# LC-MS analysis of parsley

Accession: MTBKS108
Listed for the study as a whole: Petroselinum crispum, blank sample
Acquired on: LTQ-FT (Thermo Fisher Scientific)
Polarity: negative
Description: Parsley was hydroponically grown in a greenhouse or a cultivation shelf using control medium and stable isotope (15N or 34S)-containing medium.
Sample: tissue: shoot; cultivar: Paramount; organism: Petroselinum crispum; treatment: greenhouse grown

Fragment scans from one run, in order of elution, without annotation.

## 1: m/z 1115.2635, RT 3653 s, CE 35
1027.4250   30
1028.1523   100
1030.0564   5
1070.7681   7
1071.4502   8
1072.0627   43

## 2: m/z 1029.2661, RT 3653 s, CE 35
985.2234   100

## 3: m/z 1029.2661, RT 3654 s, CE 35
821.9076   4
985.5585   24
986.1725   100

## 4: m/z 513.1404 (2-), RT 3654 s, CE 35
163.0870   43
186.9451   7
211.1105   4
291.0596   39
325.1202   7
349.1699   100
367.1774   28
469.2806   43
491.2488   16
659.1841   9
863.1333   7
881.2009   11

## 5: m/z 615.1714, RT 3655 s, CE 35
307.1529   16
325.1685   7
349.1432   10
425.2192   12
427.1342   47
451.1821   22
468.6749   7
469.2838   100
471.2091   93
509.2584   13
513.0883   23
552.6485   4
553.2753   22
571.1106   24
592.5561   6
597.3055   13

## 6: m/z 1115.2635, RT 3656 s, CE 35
1028.0715   100
1070.8252   5
1071.4325   4
1072.0571   36

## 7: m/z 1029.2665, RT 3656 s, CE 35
985.2069   100

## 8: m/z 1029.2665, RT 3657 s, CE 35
985.0835   14
986.1255   100

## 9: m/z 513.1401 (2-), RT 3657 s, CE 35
163.0491   54
211.0108   8
291.1091   29
325.0651   5
349.1926   100
367.0891   25
469.1691   39
491.2953   12
659.1885   7
771.2210   4
863.1187   9
881.1053   10

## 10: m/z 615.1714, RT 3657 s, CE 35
307.2299   14
325.0708   7
349.2097   8
389.2580   8
425.2243   14
427.2585   49
451.1462   18
469.2251   100
471.1422   98
509.2421   17
513.1738   21
525.2307   5
553.1110   25
571.0983   13
592.7469   8
597.2960   15

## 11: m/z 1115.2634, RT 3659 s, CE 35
1027.2971   50
1028.2205   100
1071.1722   15
1072.0283   35

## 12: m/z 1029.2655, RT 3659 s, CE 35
985.5586   26
986.2839   100

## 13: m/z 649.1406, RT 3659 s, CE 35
605.2153   100
631.2256   4

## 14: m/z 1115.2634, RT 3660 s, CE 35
1027.3875   4
1028.6145   23
1029.2598   100
1055.1292   4
1071.9482   5
1072.9259   60
1099.3353   7

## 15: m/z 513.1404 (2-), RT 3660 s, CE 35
163.0214   56
187.0635   6
211.2120   7
291.1809   33
349.1535   100
367.1209   33
469.1966   41
491.2895   5
659.1605   7
771.0804   7
863.3704   6
881.2391   10

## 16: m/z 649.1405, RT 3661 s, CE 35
605.1802   100

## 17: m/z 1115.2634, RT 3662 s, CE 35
864.6001   6
987.4768   5
1027.2256   8
1028.0811   13
1029.1318   100
1030.7405   4
1071.8440   6
1072.8077   30

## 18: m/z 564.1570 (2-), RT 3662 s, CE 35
269.0423   100
270.0449   19
291.1583   13
367.1185   10
431.1148   20
432.1905   4
469.1454   13
491.1888   18
492.0999   8
513.1555   4
533.2766   13
717.2614   5
761.0977   10
983.1638   8

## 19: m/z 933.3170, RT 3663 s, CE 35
295.0768   12
355.1044   34
383.1971   7
389.2732   6
396.7584   6
397.3632   12
400.2179   5
415.2363   40
417.3255   25
426.9587   12
433.1866   4
499.1653   24
515.2119   14
739.3191   12
757.3231   100
799.1295   30
889.1899   15

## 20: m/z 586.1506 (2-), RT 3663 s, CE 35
564.1641   100

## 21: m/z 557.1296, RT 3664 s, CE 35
513.0913   100
534.9922   5

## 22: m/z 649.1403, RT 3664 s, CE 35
605.2104   100
630.2208   7
631.2170   4

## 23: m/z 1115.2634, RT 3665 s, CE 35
987.1748   5
1017.2800   4
1028.2290   6
1029.1611   100
1072.3616   11
1073.1953   18
1099.0133   5

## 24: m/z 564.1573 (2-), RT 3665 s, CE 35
269.1082   100
270.1501   17
291.1248   15
311.1503   4
367.1176   11
431.1528   15
443.2095   5
469.1973   13
491.3165   22
513.2595   5
533.3557   17
717.0909   6
761.1229   9
983.1382   7

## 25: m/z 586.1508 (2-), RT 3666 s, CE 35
564.2381   100

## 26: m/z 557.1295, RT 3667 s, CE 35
513.1070   100
534.9701   4

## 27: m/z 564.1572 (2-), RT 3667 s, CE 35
269.0518   100
270.1252   20
291.0803   16
367.1843   13
431.2448   14
432.1976   5
443.2569   4
469.1866   12
491.2697   24
492.1998   5
533.3471   13
717.2859   4
761.1241   7
983.1693   5

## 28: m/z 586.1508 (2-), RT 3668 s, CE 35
564.1255   100

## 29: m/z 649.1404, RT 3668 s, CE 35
255.1279   6
283.0781   6
297.2510   5
298.1490   10
299.1145   21
341.3456   4
427.2466   5
489.3082   5
562.3516   5
589.5081   6
606.0563   100
631.5682   5

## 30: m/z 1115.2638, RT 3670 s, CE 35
1027.1819   100
1070.9292   43
